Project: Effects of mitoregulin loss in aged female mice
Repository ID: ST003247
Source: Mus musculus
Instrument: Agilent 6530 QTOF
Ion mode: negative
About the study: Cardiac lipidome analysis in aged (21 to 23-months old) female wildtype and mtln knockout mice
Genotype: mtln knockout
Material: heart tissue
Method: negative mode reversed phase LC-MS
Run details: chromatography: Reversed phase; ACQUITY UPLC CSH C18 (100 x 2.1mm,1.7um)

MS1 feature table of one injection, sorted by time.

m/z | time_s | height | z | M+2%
794.5 | 266 | 2.9e2 | - | -
492.4 | 266 | 2.4e2 | - | -
485.3 | 266 | 4.1e2 | - | -
419.3 | 266 | 2.9e2 | - | -
410.3 | 269 | 5.1e2 | - | -
100.9 | 269 | 3.5e2 | - | -
581.3 | 269 | 4.1e2 | - | -
487.3 | 271 | 4.7e2 | - | -
327.2 | 271 | 4.4e2 | - | -
564.3 | 273 | 5.6e2 | - | -
346.2 | 273 | 3.9e2 | - | -
306.1 | 273 | 3.3e2 | - | -
473.3 | 274 | 5.1e2 | - | -
520.2 | 279 | 5.8e2 | - | -
641.1 | 280 | 3.9e2 | - | -
735.3 | 281 | 4.8e2 | - | -
307.3 | 281 | 4.3e2 | - | -
760.4 | 281 | 4.2e2 | - | -
1449.6 | 281 | 4.1e2 | - | -
825.3 | 281 | 3.0e2 | - | -
493.3 | 285 | 4.0e2 | - | -
359.3 | 285 | 2.8e2 | - | -
269.2 | 287 | 4.3e2 | - | -
839.5 | 292 | 5.2e2 | - | -
276.8 | 292 | 4.5e2 | - | -
815.5 | 296 | 4.0e2 | - | -
624.4 | 298 | 3.1e2 | - | -
404.3 | 303 | 3.7e2 | - | -
586.3 | 303 | 4.3e2 | - | -
578.1 | 303 | 4.0e2 | - | -
403.3 | 303 | 2.9e2 | - | -
940.4 | 304 | 4.3e2 | 1 | -
870.7 | 310 | 4.6e2 | - | -
465.3 | 311 | 3.9e2 | - | -
242.2 | 311 | 4.6e2 | - | -
628.5 | 311 | 3.8e2 | - | -
473.3 | 311 | 3.4e2 | - | -
351.3 | 311 | 3.4e2 | - | -
501.4 | 312 | 3.2e2 | - | -
615.5 | 312 | 2.9e2 | - | -
249.0 | 312 | 2.7e2 | - | -
1023.6 | 313 | 4.1e2 | - | -
585.3 | 313 | 3.9e2 | - | -
100.9 | 314 | 3.8e2 | - | -
710.4 | 317 | 4.7e2 | - | -
870.5 | 320 | 3.5e2 | - | -
255.2 | 320 | 3.3e2 | - | -
429.3 | 323 | 2.5e2 | - | -
978.6 | 324 | 3.9e2 | - | -
866.6 | 327 | 4.6e2 | - | -
609.5 | 328 | 2.8e2 | - | -
843.5 | 329 | 5.4e2 | 1 | -
574.5 | 329 | 3.7e2 | - | -
868.5 | 329 | 3.4e2 | - | -
820.5 | 330 | 5.4e2 | - | -
553.2 | 330 | 4.5e2 | - | -
555.2 | 332 | 2.9e2 | - | -
318.7 | 334 | 2.7e2 | - | -
663.1 | 335 | 3.6e2 | - | -
846.5 | 336 | 5.5e2 | 1 | -
346.2 | 337 | 5.4e2 | - | -
663.2 | 337 | 5.2e2 | - | -
822.5 | 337 | 2.6e2 | - | -
894.6 | 339 | 4.7e2 | 1 | -
677.4 | 340 | 3.6e2 | - | -
869.5 | 342 | 3.9e2 | - | -
881.5 | 343 | 3.3e2 | - | -
165.0 | 344 | 3.5e2 | - | -
796.5 | 345 | 3.6e2 | - | -
501.2 | 345 | 3.8e2 | - | -
875.6 | 345 | 3.3e2 | - | -
663.1 | 346 | 4.4e2 | - | -
808.5 | 346 | 4.3e2 | - | -
807.5 | 346 | 3.1e2 | - | -
652.5 | 347 | 4.5e2 | - | -
866.6 | 348 | 3.4e2 | - | -
445.2 | 350 | 3.4e2 | - | -
846.5 | 350 | 4.3e2 | - | -
531.3 | 352 | 3.3e2 | - | -
492.4 | 352 | 3.0e2 | - | -
743.5 | 352 | 4.6e2 | - | -
799.5 | 352 | 3.1e2 | - | -
183.0 | 353 | 2.6e2 | - | -
449.3 | 354 | 3.8e2 | - | -
938.6 | 355 | 3.5e2 | - | -
899.6 | 356 | 4.8e2 | - | -
409.3 | 357 | 4.1e2 | - | -
875.6 | 358 | 4.2e2 | - | -
807.5 | 360 | 3.0e2 | - | -
705.4 | 360 | 3.7e2 | - | -
856.5 | 362 | 3.9e2 | - | -
907.5 | 365 | 4.7e2 | - | -
860.5 | 367 | 4.9e2 | - | -
1205.7 | 367 | 4.5e2 | - | -
916.5 | 367 | 4.5e2 | - | -
748.5 | 368 | 4.3e2 | - | -
645.3 | 368 | 3.0e2 | - | -
1335.7 | 369 | 4.3e2 | - | -
492.4 | 370 | 3.6e2 | - | -
1243.7 | 370 | 3.5e2 | - | -
786.5 | 372 | 4.3e2 | - | -
842.5 | 372 | 3.6e2 | - | -
832.5 | 372 | 2.7e2 | - | -
770.5 | 374 | 3.3e2 | - | -
864.5 | 374 | 4.2e2 | - | -
814.5 | 376 | 3.6e2 | - | -
1590.0 | 377 | 4.9e2 | 1 | -
807.5 | 377 | 2.7e2 | - | -
816.5 | 379 | 3.0e2 | - | -
909.6 | 379 | 2.9e2 | - | -
765.6 | 380 | 3.2e2 | - | -
643.3 | 381 | 3.1e2 | - | -
902.4 | 382 | 5.9e2 | 1 | -
449.3 | 382 | 2.7e2 | - | -
1104.8 | 382 | 5.7e2 | 1 | -
239.1 | 384 | 4.5e2 | - | -
313.1 | 384 | 3.0e2 | - | -
1616.1 | 386 | 2.5e2 | - | -
1566.0 | 387 | 4.0e2 | 1 | -
744.5 | 389 | 2.6e2 | - | -
583.3 | 389 | 5.7e2 | - | -
823.5 | 392 | 4.0e2 | - | -
996.7 | 394 | 3.6e2 | - | -
1608.1 | 395 | 5.2e2 | 1 | -
894.6 | 395 | 5.2e2 | - | -
623.2 | 395 | 5.1e2 | - | -
871.5 | 397 | 5.0e2 | - | -
725.5 | 397 | 4.5e2 | - | -
808.5 | 397 | 3.5e2 | - | -
885.5 | 397 | 4.4e2 | - | -
377.3 | 397 | 2.5e2 | - | -
784.5 | 398 | 4.1e2 | - | -
833.6 | 398 | 2.7e2 | - | -
926.6 | 399 | 5.5e2 | 1 | -
822.6 | 399 | 3.7e2 | - | -
810.6 | 399 | 2.9e2 | - | -
902.6 | 402 | 4.3e2 | - | -
137.1 | 405 | 3.7e2 | - | -
235.9 | 406 | 5.9e2 | - | -
137.2 | 406 | 4.6e2 | - | -
137.3 | 406 | 4.5e2 | - | -
236.1 | 406 | 4.3e2 | - | -
137.4 | 406 | 3.9e2 | - | -
235.5 | 406 | 3.6e2 | - | -
969.6 | 406 | 3.9e2 | - | -
694.5 | 411 | 5.8e2 | - | -
866.5 | 412 | 5.4e2 | - | -
1602.1 | 412 | 5.3e2 | 1 | -
908.6 | 412 | 4.2e2 | - | -
724.5 | 412 | 4.1e2 | - | -
113.0 | 413 | 4.3e2 | - | -
893.6 | 413 | 4.2e2 | - | -
377.3 | 413 | 4.0e2 | - | -
796.5 | 413 | 3.1e2 | - | -
944.6 | 413 | 2.8e2 | - | -
819.5 | 414 | 5.3e2 | 1 | -
533.5 | 414 | 5.0e2 | - | -
875.6 | 414 | 4.0e2 | - | -
165.0 | 414 | 3.4e2 | - | -
795.5 | 414 | 3.0e2 | - | -
984.7 | 414 | 2.5e2 | - | -
700.5 | 414 | 5.1e2 | - | -
325.2 | 414 | 4.4e2 | - | -
848.6 | 414 | 4.3e2 | - | -
491.4 | 414 | 3.7e2 | - | -
1001.7 | 415 | 3.2e2 | - | -
860.6 | 415 | 2.9e2 | - | -
643.3 | 416 | 5.0e2 | - | -
1015.7 | 416 | 3.7e2 | - | -
443.2 | 417 | 5.1e2 | - | -
894.5 | 417 | 4.5e2 | - | -
569.3 | 417 | 4.2e2 | - | -
1558.1 | 418 | 4.6e2 | 1 | -
1616.0 | 418 | 3.5e2 | 1 | -
1494.0 | 419 | 3.4e2 | 1 | -
1667.1 | 421 | 5.9e2 | 1 | -
848.5 | 421 | 3.9e2 | - | -
832.5 | 424 | 4.0e2 | - | -
1616.1 | 425 | 4.2e2 | - | -
744.6 | 426 | 4.7e2 | - | -
301.2 | 428 | 4.5e2 | - | -
742.5 | 428 | 2.9e2 | - | -
1637.1 | 429 | 2.9e2 | - | -
1622.1 | 431 | 5.3e2 | 1 | -
870.5 | 431 | 3.5e2 | - | -
1532.1 | 432 | 3.0e2 | - | -
688.5 | 433 | 5.3e2 | - | -
1648.1 | 433 | 4.9e2 | 1 | -
708.5 | 433 | 3.5e2 | - | -
1644.1 | 433 | 4.2e2 | 1 | -
896.6 | 433 | 3.6e2 | - | -
1634.1 | 433 | 2.6e2 | - | -
1523.1 | 434 | 5.9e2 | - | -
904.6 | 434 | 3.0e2 | - | -
1549.1 | 436 | 3.2e2 | - | -
794.5 | 436 | 3.1e2 | - | -
823.5 | 436 | 5.4e2 | - | -
824.5 | 437 | 4.9e2 | - | -
635.4 | 438 | 4.2e2 | - | -
742.5 | 438 | 4.2e2 | - | -
1132.8 | 438 | 3.8e2 | - | -
993.6 | 438 | 3.5e2 | - | -
734.5 | 438 | 2.8e2 | - | -
793.6 | 438 | 3.2e2 | - | -
1517.1 | 439 | 4.5e2 | 1 | -
443.2 | 439 | 4.1e2 | - | -
736.5 | 441 | 2.8e2 | - | -
760.5 | 442 | 4.4e2 | - | -
1537.0 | 443 | 4.9e2 | - | -
875.5 | 443 | 3.4e2 | - | -
1553.1 | 443 | 4.9e2 | - | -
1511.0 | 443 | 2.8e2 | - | -
751.5 | 443 | 2.6e2 | - | -
904.6 | 444 | 3.6e2 | - | -
1542.1 | 445 | 5.5e2 | 1 | -
1536.0 | 445 | 4.3e2 | - | -
1505.1 | 445 | 2.5e2 | - | -
899.6 | 447 | 4.2e2 | - | -
974.7 | 447 | 3.0e2 | - | -
568.5 | 448 | 4.4e2 | - | -
1568.1 | 448 | 3.6e2 | 1 | -
1564.1 | 448 | 4.5e2 | 1 | -
1173.8 | 448 | 4.4e2 | 1 | -
600.5 | 448 | 4.0e2 | - | -
1578.1 | 449 | 4.0e2 | 1 | -
875.6 | 450 | 4.0e2 | - | -
900.5 | 450 | 3.9e2 | - | -
491.4 | 451 | 5.6e2 | - | -
1566.1 | 451 | 3.8e2 | - | -
443.2 | 452 | 4.4e2 | - | -
1580.1 | 454 | 5.2e2 | - | -
1672.2 | 454 | 3.2e2 | - | -
1684.2 | 454 | 3.0e2 | 1 | -
1598.1 | 456 | 5.8e2 | 1 | -
1173.8 | 456 | 3.2e2 | - | -
1688.2 | 456 | 3.3e2 | 1 | -
895.6 | 456 | 2.8e2 | - | -
870.6 | 457 | 3.9e2 | - | -
266.6 | 457 | 3.4e2 | - | -
159.5 | 457 | 2.8e2 | - | -
869.6 | 458 | 4.1e2 | - | -
672.5 | 458 | 2.9e2 | - | -
960.5 | 458 | 3.6e2 | - | -
952.6 | 458 | 3.4e2 | - | -
947.6 | 460 | 4.3e2 | - | -
1624.1 | 460 | 4.3e2 | 1 | -
1456.1 | 461 | 4.2e2 | - | -
123.0 | 461 | 2.9e2 | - | -
876.6 | 462 | 3.8e2 | - | -
586.3 | 465 | 4.3e2 | - | -
787.5 | 466 | 3.2e2 | - | -
866.6 | 467 | 5.4e2 | - | -
1561.2 | 467 | 5.1e2 | 1 | -
863.6 | 467 | 4.8e2 | - | -
1534.1 | 467 | 4.4e2 | 1 | -
744.6 | 467 | 4.0e2 | - | -
835.6 | 467 | 2.7e2 | - | -
864.6 | 468 | 4.3e2 | - | -
842.6 | 468 | 2.9e2 | - | -
824.6 | 468 | 3.4e2 | - | -
827.6 | 469 | 5.7e2 | - | -
839.6 | 469 | 4.4e2 | - | -
1590.2 | 470 | 5.2e2 | 1 | -
922.6 | 470 | 5.0e2 | - | -
1589.1 | 470 | 2.9e2 | - | -
1571.1 | 470 | 3.2e2 | - | -
1328.0 | 474 | 5.4e2 | 1 | -
664.4 | 475 | 4.4e2 | - | -
1596.1 | 475 | 3.0e2 | 1 | -
859.5 | 477 | 5.5e2 | - | -
1567.1 | 477 | 5.4e2 | 1 | -
1516.1 | 477 | 2.6e2 | 1 | -
1540.1 | 478 | 3.6e2 | 1 | -
726.5 | 480 | 4.1e2 | - | -
587.3 | 483 | 3.8e2 | - | -
722.5 | 483 | 3.3e2 | - | -
1679.2 | 483 | 3.8e2 | - | -
1638.1 | 483 | 3.0e2 | - | -
689.5 | 484 | 4.9e2 | - | -
1614.1 | 485 | 5.2e2 | 1 | -
780.6 | 485 | 3.9e2 | - | -
1484.1 | 486 | 3.8e2 | 1 | -
1021.6 | 487 | 5.7e2 | 1 | -
1600.1 | 487 | 4.8e2 | - | -
1510.1 | 488 | 3.7e2 | 1 | -
1586.1 | 488 | 2.9e2 | - | -
1573.1 | 489 | 3.7e2 | - | -
841.6 | 490 | 3.4e2 | - | -
829.6 | 490 | 2.6e2 | - | -
585.5 | 495 | 3.9e2 | - | -
712.5 | 496 | 3.3e2 | - | -
1526.1 | 497 | 4.3e2 | 1 | -
1569.1 | 497 | 2.7e2 | - | -
1566.1 | 497 | 5.8e2 | 1 | -
1556.1 | 497 | 3.3e2 | - | -
1549.1 | 497 | 2.8e2 | - | -
1576.1 | 498 | 4.8e2 | 1 | -
1608.1 | 498 | 4.6e2 | 1 | -
877.6 | 501 | 2.9e2 | - | -
835.6 | 502 | 2.8e2 | - | -
1233.7 | 506 | 3.8e2 | - | -
860.5 | 507 | 5.2e2 | - | -
1586.1 | 507 | 4.0e2 | 1 | -
491.4 | 507 | 3.5e2 | - | -
730.5 | 510 | 5.0e2 | - | -
704.4 | 510 | 3.2e2 | - | -
817.6 | 511 | 4.1e2 | - | -
1528.1 | 512 | 3.5e2 | - | -
1562.2 | 513 | 4.9e2 | 1 | -
1535.2 | 513 | 4.8e2 | 1 | -
909.6 | 513 | 3.6e2 | - | -
1565.2 | 515 | 5.5e2 | 1 | -
1538.2 | 515 | 3.6e2 | 1 | -
875.6 | 515 | 3.6e2 | - | -
765.4 | 515 | 5.7e2 | - | -
703.5 | 515 | 3.0e2 | - | -
1591.2 | 517 | 5.3e2 | 1 | -
749.5 | 519 | 3.9e2 | - | -
1643.2 | 519 | 3.5e2 | - | -
1617.2 | 520 | 4.8e2 | 1 | -
822.6 | 520 | 3.2e2 | - | -
1514.1 | 521 | 3.7e2 | 1 | -
844.6 | 522 | 2.9e2 | - | -
909.6 | 524 | 3.9e2 | - | -
877.6 | 525 | 3.3e2 | - | -
1185.7 | 526 | 5.0e2 | 1 | -
875.6 | 527 | 2.7e2 | - | -
786.5 | 529 | 2.8e2 | - | -
691.6 | 529 | 5.6e2 | - | -
594.5 | 530 | 4.4e2 | - | -
890.6 | 530 | 3.4e2 | - | -
183.0 | 530 | 2.6e2 | - | -
882.6 | 533 | 4.2e2 | - | -
812.6 | 534 | 4.2e2 | - | -
704.5 | 537 | 5.6e2 | - | -
663.5 | 537 | 4.4e2 | - | -
444.2 | 537 | 3.5e2 | - | -
629.5 | 537 | 3.4e2 | - | -
780.6 | 538 | 3.4e2 | - | -
662.6 | 539 | 5.8e2 | - | -
704.5 | 539 | 5.5e2 | - | -
664.5 | 539 | 3.9e2 | - | -
918.7 | 539 | 3.7e2 | - | -
639.6 | 540 | 3.6e2 | - | -
875.6 | 540 | 2.8e2 | - | -
885.6 | 541 | 5.5e2 | 1 | -
892.6 | 541 | 4.7e2 | 1 | -
816.6 | 544 | 3.2e2 | - | -
1606.2 | 547 | 3.6e2 | 1 | -
884.6 | 547 | 3.4e2 | - | -
629.5 | 549 | 3.9e2 | - | -
695.5 | 550 | 5.7e2 | - | -
183.0 | 552 | 3.0e2 | - | -
377.3 | 554 | 3.0e2 | - | -
877.6 | 554 | 2.7e2 | - | -
491.4 | 555 | 4.9e2 | - | -
673.5 | 555 | 3.2e2 | - | -
814.6 | 559 | 3.9e2 | - | -
673.6 | 559 | 3.4e2 | - | -
872.7 | 559 | 2.8e2 | - | -
934.7 | 560 | 3.5e2 | - | -
847.7 | 561 | 3.7e2 | - | -
758.6 | 561 | 3.0e2 | - | -
807.6 | 563 | 3.5e2 | - | -
676.6 | 564 | 4.5e2 | - | -
749.5 | 564 | 3.9e2 | - | -
640.5 | 564 | 3.6e2 | - | -
1670.3 | 564 | 3.3e2 | 1 | -
777.6 | 564 | 2.6e2 | - | -
768.5 | 564 | 2.6e2 | - | -
667.6 | 564 | 4.6e2 | - | -
821.6 | 565 | 3.7e2 | - | -
848.6 | 565 | 3.6e2 | - | -
529.5 | 566 | 3.6e2 | - | -
786.5 | 566 | 3.5e2 | - | -
913.6 | 566 | 3.4e2 | - | -
742.5 | 566 | 3.3e2 | - | -
771.6 | 566 | 2.7e2 | - | -
730.6 | 568 | 5.8e2 | - | -
883.7 | 568 | 3.2e2 | - | -
886.7 | 569 | 3.4e2 | - | -
807.6 | 571 | 3.7e2 | - | -
705.5 | 574 | 5.4e2 | - | -
588.3 | 574 | 3.0e2 | - | -
639.5 | 575 | 4.1e2 | - | -
377.3 | 575 | 4.1e2 | - | -
743.6 | 575 | 3.1e2 | - | -
626.6 | 576 | 4.4e2 | - | -
692.5 | 578 | 3.7e2 | - | -
665.5 | 578 | 4.8e2 | - | -
801.6 | 579 | 3.5e2 | - | -
738.5 | 580 | 5.3e2 | - | -
719.7 | 580 | 4.4e2 | - | -
936.6 | 581 | 3.6e2 | - | -
886.7 | 582 | 3.5e2 | - | -
818.6 | 584 | 4.4e2 | - | -
752.5 | 585 | 3.5e2 | - | -
798.6 | 585 | 2.9e2 | - | -
670.6 | 586 | 3.3e2 | - | -
692.5 | 586 | 3.1e2 | - | -
